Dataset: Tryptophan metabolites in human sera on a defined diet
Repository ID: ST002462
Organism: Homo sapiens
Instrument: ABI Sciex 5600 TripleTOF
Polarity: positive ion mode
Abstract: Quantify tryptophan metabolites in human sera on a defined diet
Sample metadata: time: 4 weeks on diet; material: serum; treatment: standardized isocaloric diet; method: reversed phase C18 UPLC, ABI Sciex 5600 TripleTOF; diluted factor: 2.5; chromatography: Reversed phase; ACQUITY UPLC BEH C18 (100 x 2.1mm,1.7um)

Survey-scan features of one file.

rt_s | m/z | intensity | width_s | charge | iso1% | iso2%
51 | 329.097 | 1.3e2 | 9 | - | - | -
51 | 207.073 | 1.1e2 | 11 | - | - | -
51 | 429.296 | 1.0e2 | 9 | - | - | -
51 | 260.927 | 1.0e2 | 11 | - | - | -
51 | 317.168 | 9.1e1 | 11 | - | - | -
51 | 282.077 | 8.2e1 | 9 | - | - | -
51 | 165.080 | 7.6e1 | 16 | - | - | -
53 | 355.101 | 1.2e3 | 23 | - | - | -
58 | 241.059 | 1.4e3 | 9 | - | - | -
58 | 298.090 | 9.4e2 | 14 | - | - | -
58 | 137.082 | 1.0e2 | 18 | - | - | -
60 | 85.035 | 7.1e2 | 11 | - | - | -
60 | 138.067 | 5.5e2 | 9 | - | - | -
60 | 144.079 | 1.5e2 | 16 | - | - | -
62 | 145.064 | 6.8e2 | 11 | - | - | -
62 | 97.036 | 6.2e2 | 11 | - | - | -
62 | 200.068 | 5.0e2 | 7 | - | - | -
62 | 204.109 | 2.9e2 | 9 | - | - | -
65 | 187.078 | 1.4e3 | 14 | - | - | -
65 | 234.008 | 1.2e3 | 11 | - | - | -
65 | 84.087 | 1.2e3 | 14 | - | - | -
65 | 215.163 | 3.9e2 | 9 | - | - | -
65 | 235.015 | 3.2e2 | 9 | - | - | -
65 | 129.067 | 2.5e2 | 9 | - | - | -
65 | 157.113 | 2.1e2 | 25 | - | - | -
65 | 99.052 | 1.8e2 | 16 | - | - | -
65 | 81.039 | 1.6e2 | 14 | - | - | -
65 | 152.083 | 1.1e2 | 37 | - | - | -
67 | 241.182 | 1.4e3 | 14 | 1 | 23 | -
67 | 96.969 | 8.0e2 | 9 | - | - | -
67 | 130.979 | 6.9e2 | 14 | - | - | -
67 | 173.109 | 5.1e2 | 23 | - | - | -
67 | 112.966 | 4.7e2 | 7 | - | - | -
67 | 225.283 | 3.2e2 | 14 | - | - | -
67 | 89.947 | 3.2e2 | 14 | - | - | -
67 | 189.977 | 3.1e2 | 11 | - | - | -
67 | 141.972 | 1.5e2 | 14 | - | - | -
67 | 141.079 | 1.3e2 | 21 | - | - | -
69 | 123.066 | 7.2e2 | 11 | - | - | -
69 | 102.063 | 6.4e2 | 9 | - | - | -
69 | 56.053 | 5.3e2 | 18 | - | - | -
69 | 143.044 | 2.4e2 | 7 | - | - | -
71 | 62.993 | 6.9e2 | 7 | - | - | -
71 | 78.783 | 6.3e2 | 7 | - | - | -
71 | 65.998 | 4.5e2 | 7 | - | - | -
71 | 139.063 | 1.6e2 | 23 | - | - | -
74 | 152.070 | 1.3e3 | 9 | - | - | -
74 | 95.057 | 1.0e3 | 12 | - | - | -
74 | 326.163 | 8.8e2 | 16 | - | - | -
74 | 187.085 | 6.1e2 | 9 | - | - | -
74 | 200.148 | 5.6e2 | 14 | - | - | -
74 | 113.043 | 5.3e2 | 14 | - | - | -
74 | 219.197 | 3.5e2 | 18 | - | - | -
74 | 131.062 | 2.4e2 | 14 | - | - | -
76 | 291.105 | 5.4e2 | 41 | - | - | -
76 | 148.056 | 1.4e2 | 16 | - | - | -
76 | 243.109 | 1.3e2 | 14 | - | - | -
76 | 184.118 | 1.1e2 | 18 | - | - | -
78 | 98.992 | 3.2e2 | 16 | - | - | -
78 | 129.030 | 2.9e2 | 9 | - | - | -
78 | 256.998 | 2.1e2 | 14 | - | - | -
78 | 175.011 | 1.5e2 | 11 | - | - | -
78 | 85.837 | 8.3e1 | 14 | - | - | -
81 | 200.096 | 1.3e2 | 23 | - | - | -
81 | 199.105 | 1.3e2 | 11 | - | - | -
81 | 381.327 | 1.2e2 | 34 | - | - | -
81 | 279.192 | 1.1e2 | 28 | - | - | -
81 | 183.121 | 9.5e1 | 30 | - | - | -
85 | 267.091 | 1.8e2 | 11 | - | - | -
85 | 201.147 | 1.1e2 | 11 | - | - | -
85 | 314.184 | 8.4e1 | 25 | - | - | -
85 | 141.111 | 7.2e1 | 18 | - | - | -
88 | 307.083 | 1.6e2 | 18 | - | - | -
88 | 392.337 | 1.4e2 | 28 | - | - | -
88 | 198.143 | 1.2e2 | 11 | - | - | -
90 | 152.072 | 3.9e2 | 11 | - | - | -
90 | 114.066 | 1.8e2 | 18 | - | - | -
90 | 202.129 | 9.4e1 | 18 | - | - | -
90 | 122.108 | 8.5e1 | 16 | - | - | -
90 | 218.134 | 7.7e1 | 14 | - | - | -
90 | 359.336 | 7.4e1 | 23 | - | - | -
92 | 269.120 | 6.5e2 | 18 | - | - | -
92 | 371.149 | 3.0e2 | 23 | 1 | 41 | -
92 | 284.134 | 2.9e2 | 16 | - | - | -
92 | 353.363 | 2.4e2 | 37 | 1 | 39 | -
92 | 181.073 | 2.0e2 | 14 | - | - | -
92 | 131.066 | 1.7e2 | 14 | - | - | -
92 | 261.180 | 1.4e2 | 16 | - | - | -
92 | 166.103 | 1.2e2 | 18 | - | - | -
92 | 339.217 | 1.1e2 | 14 | - | - | -
92 | 135.056 | 9.6e1 | 14 | - | - | -
92 | 155.196 | 9.6e1 | 25 | - | - | -
92 | 355.152 | 8.9e1 | 23 | - | - | -
92 | 169.213 | 8.1e1 | 25 | - | - | -
92 | 235.120 | 7.8e1 | 18 | - | - | -
92 | 257.275 | 7.6e1 | 14 | - | - | -
92 | 99.125 | 6.0e1 | 32 | - | - | -
94 | 276.177 | 1.4e3 | 14 | 1 | 25 | -
94 | 215.041 | 3.9e2 | 12 | - | - | -
94 | 139.016 | 3.2e2 | 9 | - | - | -
94 | 111.017 | 2.4e2 | 9 | - | - | -
94 | 290.194 | 2.3e2 | 16 | - | - | -
94 | 201.979 | 2.1e2 | 14 | - | - | -
94 | 129.031 | 2.0e2 | 14 | - | - | -
94 | 101.032 | 1.9e2 | 16 | - | - | -
94 | 355.114 | 1.6e2 | 34 | - | - | -
94 | 99.052 | 1.3e2 | 23 | - | - | -
94 | 270.313 | 1.1e2 | 25 | - | - | -
94 | 115.097 | 8.5e1 | 30 | - | - | -
94 | 230.166 | 8.3e1 | 16 | - | - | -
94 | 118.133 | 6.7e1 | 41 | - | - | -
94 | 113.070 | 6.1e1 | 25 | - | - | -
94 | 211.132 | 5.9e1 | 25 | - | - | -
94 | 191.951 | 5.9e1 | 30 | - | - | -
99 | 169.116 | 2.3e2 | 23 | - | - | -
99 | 136.052 | 2.2e2 | 9 | - | - | -
99 | 219.200 | 2.1e2 | 28 | - | - | -
99 | 384.355 | 1.7e2 | 18 | - | - | -
99 | 316.175 | 1.3e2 | 18 | - | - | -
99 | 158.036 | 1.1e2 | 18 | - | - | -
99 | 219.130 | 1.1e2 | 16 | - | - | -
99 | 172.116 | 1.0e2 | 25 | - | - | -
99 | 211.169 | 9.3e1 | 16 | - | - | -
99 | 369.358 | 9.2e1 | 14 | - | - | -
99 | 175.057 | 8.1e1 | 14 | - | - | -
99 | 226.287 | 7.8e1 | 16 | - | - | -
99 | 368.355 | 7.2e1 | 28 | - | - | -
99 | 327.118 | 7.1e1 | 32 | - | - | -
99 | 174.094 | 6.3e1 | 16 | - | - | -
99 | 119.098 | 5.6e1 | 44 | - | - | -
104 | 167.126 | 8.5e1 | 16 | - | - | -
104 | 176.947 | 7.0e1 | 41 | - | - | -
106 | 153.081 | 1.1e3 | 18 | 1 | 17 | -
106 | 129.082 | 6.8e2 | 51 | 1 | 13 | -
106 | 224.095 | 1.6e2 | 23 | - | - | -
106 | 271.123 | 1.4e2 | 14 | - | - | -
106 | 114.101 | 1.4e2 | 28 | - | - | -
106 | 107.916 | 1.3e2 | 55 | - | - | -
106 | 185.112 | 1.3e2 | 16 | - | - | -
106 | 154.064 | 1.3e2 | 23 | - | - | -
106 | 255.262 | 1.3e2 | 23 | - | - | -
106 | 90.062 | 1.2e2 | 11 | - | - | -
106 | 212.122 | 7.8e1 | 16 | - | - | -
106 | 170.116 | 7.7e1 | 18 | - | - | -
106 | 143.122 | 6.4e1 | 32 | - | - | -
106 | 213.149 | 6.1e1 | 32 | - | - | -
108 | 109.086 | 1.1e3 | 16 | - | - | -
108 | 100.084 | 4.2e2 | 14 | - | - | -
108 | 87.050 | 9.1e1 | 48 | - | - | -
108 | 101.069 | 7.1e1 | 30 | - | - | -
108 | 82.071 | 6.6e1 | 16 | - | - | -
111 | 59.053 | 2.6e2 | 34 | - | - | -
111 | 109.913 | 5.8e1 | 39 | - | - | -
113 | 164.090 | 8.2e1 | 37 | - | - | -
115 | 148.948 | 5.6e2 | 62 | 1 | 7 | 42
115 | 133.942 | 3.7e2 | 28 | 1 | 9 | 61
115 | 131.942 | 3.1e2 | 32 | - | - | -
115 | 159.060 | 1.3e2 | 9 | - | - | -
115 | 151.077 | 1.3e2 | 7 | - | - | -
115 | 168.079 | 1.2e2 | 18 | - | - | -
115 | 220.943 | 1.1e2 | 14 | - | - | -
115 | 163.128 | 9.3e1 | 37 | - | - | -
115 | 148.111 | 9.2e1 | 18 | - | - | -
115 | 195.142 | 9.1e1 | 21 | - | - | -
115 | 123.092 | 8.4e1 | 12 | - | - | -
115 | 146.094 | 7.9e1 | 21 | - | - | -
115 | 108.054 | 7.6e1 | 28 | - | - | -
115 | 137.936 | 7.4e1 | 25 | - | - | -
115 | 88.083 | 6.8e1 | 25 | - | - | -
115 | 90.910 | 6.2e1 | 23 | - | - | -
115 | 160.078 | 5.9e1 | 12 | - | - | -
117 | 104.080 | 6.9e1 | 48 | - | - | -
117 | 131.130 | 6.1e1 | 53 | - | - | -
122 | 192.086 | 1.4e3 | 9 | - | - | -
122 | 136.088 | 3.5e2 | 7 | - | - | -
122 | 94.073 | 3.4e2 | 14 | - | - | -
122 | 162.074 | 2.6e2 | 14 | - | - | -
122 | 146.074 | 2.3e2 | 14 | - | - | -
122 | 174.974 | 7.9e1 | 14 | - | - | -
122 | 281.083 | 6.3e1 | 37 | - | - | -
122 | 141.107 | 6.2e1 | 23 | - | - | -
122 | 84.087 | 5.7e1 | 32 | - | - | -
124 | 209.115 | 1.3e3 | 9 | 1 | 18 | -
124 | 110.070 | 2.1e2 | 28 | - | - | -
124 | 236.964 | 1.8e2 | 14 | - | - | -
124 | 201.979 | 1.7e2 | 30 | - | - | -
124 | 253.209 | 1.5e2 | 14 | - | - | -
124 | 174.073 | 1.3e2 | 16 | - | - | -
124 | 283.860 | 1.1e2 | 18 | - | - | -
124 | 226.935 | 9.8e1 | 23 | - | - | -
124 | 291.987 | 9.4e1 | 41 | - | - | -
124 | 270.311 | 8.9e1 | 25 | - | - | -
124 | 121.039 | 8.1e1 | 11 | - | - | -
124 | 128.043 | 7.2e1 | 23 | - | - | -
124 | 125.997 | 6.2e1 | 18 | - | - | -
124 | 182.102 | 6.1e1 | 28 | - | - | -
124 | 108.090 | 5.8e1 | 28 | - | - | -
127 | 127.052 | 4.4e2 | 30 | - | - | -
127 | 61.043 | 3.7e2 | 46 | - | - | -
127 | 173.096 | 3.5e2 | 9 | - | - | -
